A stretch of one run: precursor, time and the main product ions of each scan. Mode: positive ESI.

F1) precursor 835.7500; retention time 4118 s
peak_list = [(776.6379, 100), (818.7645, 54), (817.7974, 50), (563.5210, 32), (576.5310, 28), (562.5148, 28), (577.5497, 27), (537.5389, 26), (575.5298, 24), (561.4914, 24), (536.5393, 24), (523.4561, 23), (578.5410, 19), (564.5225, 19), (590.6301, 17), (549.5268, 16), (589.5879, 15), (535.5411, 14), (538.4979, 14), (505.4725, 13), (550.5142, 13), (548.4968, 12)]

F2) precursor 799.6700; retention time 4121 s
peak_list = [(571.5560, 100), (543.5201, 91), (545.5363, 48), (517.5012, 18), (599.5884, 18), (549.5874, 12), (521.5306, 11), (572.5110, 9), (544.4963, 8), (523.5712, 8), (524.5452, 4), (552.5474, 4), (546.5332, 4), (525.5865, 4), (526.5972, 3), (553.5969, 3)]

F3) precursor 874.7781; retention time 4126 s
peak_list = [(619.4642, 100), (95.0855, 99), (549.4781, 96), (575.4891, 94), (577.5074, 92), (184.0726, 90), (621.4821, 83), (571.4666, 82), (552.4921, 77), (551.4902, 67), (203.1791, 53), (600.4969, 52), (109.1009, 50), (235.7546, 50), (119.0850, 48), (601.5031, 48), (163.8058, 46), (463.8569, 46), (315.3209, 46), (240.1770, 43), (793.8852, 40), (702.3134, 38)]

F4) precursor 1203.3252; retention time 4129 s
peak_list = [(221.0828, 100), (149.0439, 100), (299.0599, 97), (355.0674, 87), (359.0262, 78), (225.0414, 74), (281.0493, 66), (341.0156, 55), (239.0936, 49), (285.0074, 45), (356.0680, 34), (300.0607, 30), (360.0259, 29), (415.0340, 26), (344.9743, 24), (282.0503, 20), (342.0165, 19), (222.0834, 16), (167.0543, 16), (429.0872, 14), (400.9807, 13), (226.0410, 12)]

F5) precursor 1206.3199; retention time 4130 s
peak_list = [(431.0709, 100), (357.0574, 92), (429.0645, 84), (355.1635, 74), (356.0211, 64), (430.1630, 62), (281.0534, 59), (432.0997, 52), (505.1236, 45), (341.0613, 42), (503.1510, 40), (343.1240, 38), (1173.1315, 34), (504.1099, 32), (283.0868, 32), (342.0256, 32), (282.0468, 25), (433.0508, 23), (506.1819, 22), (267.0284, 21), (507.2035, 21), (1189.3271, 21)]

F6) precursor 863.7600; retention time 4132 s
peak_list = [(592.5487, 100), (846.9287, 57), (564.5613, 53), (576.6172, 42), (591.5905, 31), (550.5636, 29), (828.9156, 28), (563.5105, 28), (548.5623, 21), (845.7854, 17), (590.5809, 17), (549.5319, 17), (618.6364, 16), (623.6442, 15), (566.6171, 15), (575.6444, 13), (583.6345, 12), (597.5464, 11), (565.6743, 10), (585.6415, 9), (581.6021, 8), (551.4932, 8)]

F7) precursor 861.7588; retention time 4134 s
peak_list = [(844.8481, 100), (843.9221, 58), (562.4937, 33), (588.5884, 31), (590.5826, 26), (566.5714, 23), (604.5453, 23), (587.5841, 21), (577.6603, 20), (603.5184, 18), (561.5557, 17), (586.5183, 17), (602.6655, 17), (564.7144, 16), (601.6417, 15), (576.6899, 12), (551.6804, 11), (549.5821, 11), (607.5775, 10), (265.3172, 9), (353.3262, 8), (565.5739, 8)]

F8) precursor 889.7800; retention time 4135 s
peak_list = [(872.7893, 100), (590.6212, 22), (609.5693, 19), (618.7170, 16), (854.8875, 15), (575.0432, 13), (576.6247, 12), (602.6444, 10), (589.5097, 9), (575.6720, 9), (573.6452, 8), (617.9301, 7), (829.8718, 7), (621.7045, 7), (871.1077, 7), (588.6204, 6), (607.5615, 6), (611.6063, 5), (605.6588, 5), (616.5106, 5), (830.8871, 5), (635.5519, 5)]

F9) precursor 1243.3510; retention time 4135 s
peak_list = [(1225.3329, 100), (1183.9962, 96), (902.8435, 93), (977.6510, 71), (875.3054, 70), (550.6553, 53), (811.7086, 49), (994.9327, 47), (1165.0724, 44), (1167.2507, 38), (1227.4087, 38), (914.8071, 37), (785.0287, 36), (1169.5035, 35), (1189.2921, 33), (757.0446, 31), (747.8252, 29), (1170.1542, 26), (1180.4127, 26), (796.1191, 23), (1207.2883, 20), (1155.1021, 14)]

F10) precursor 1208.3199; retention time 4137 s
peak_list = [(431.1470, 100), (355.0753, 100), (429.1300, 100), (343.0166, 97), (356.0849, 93), (432.1766, 89), (357.0702, 81), (283.0545, 80), (282.1592, 78), (358.0829, 69), (507.1444, 63), (433.1876, 62), (343.9594, 58), (1191.2566, 57), (505.1613, 57), (430.1111, 53), (345.1361, 53), (359.0820, 45), (281.0949, 42), (506.2063, 41), (504.1451, 40), (434.1153, 39)]

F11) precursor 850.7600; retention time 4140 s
peak_list = [(833.8066, 100), (577.5926, 77), (578.5724, 74), (576.5782, 63), (551.5564, 51), (579.6301, 51), (550.5547, 48), (575.5729, 43), (552.5840, 39), (597.6041, 34), (549.5778, 29), (595.5410, 27), (553.5881, 24), (571.5566, 24), (604.6138, 20), (605.5950, 19), (569.6176, 16), (815.8646, 16), (603.6184, 13), (623.5826, 12), (574.6262, 11), (548.5587, 11)]

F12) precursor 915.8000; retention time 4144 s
peak_list = [(898.8191, 100), (898.0920, 22), (616.6006, 17), (880.8175, 16), (604.4978, 11), (615.6008, 10), (618.6292, 9), (601.6261, 9), (897.0706, 8), (573.5652, 7), (603.5073, 7), (602.5405, 7), (574.6051, 7), (856.7906, 6), (659.4698, 6), (619.4756, 6), (855.8445, 6), (635.6355, 5), (661.7963, 5), (576.5091, 5), (879.7532, 5), (633.4996, 4)]

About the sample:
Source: Mus musculus
Acquired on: LTQ Orbitrap Velos
Sample: material: lung; treatment: mock infection (PBS); time: 4 days; method: lipidomics LC-MS/MS positive mode, LTQ Orbitrap Velos
Project: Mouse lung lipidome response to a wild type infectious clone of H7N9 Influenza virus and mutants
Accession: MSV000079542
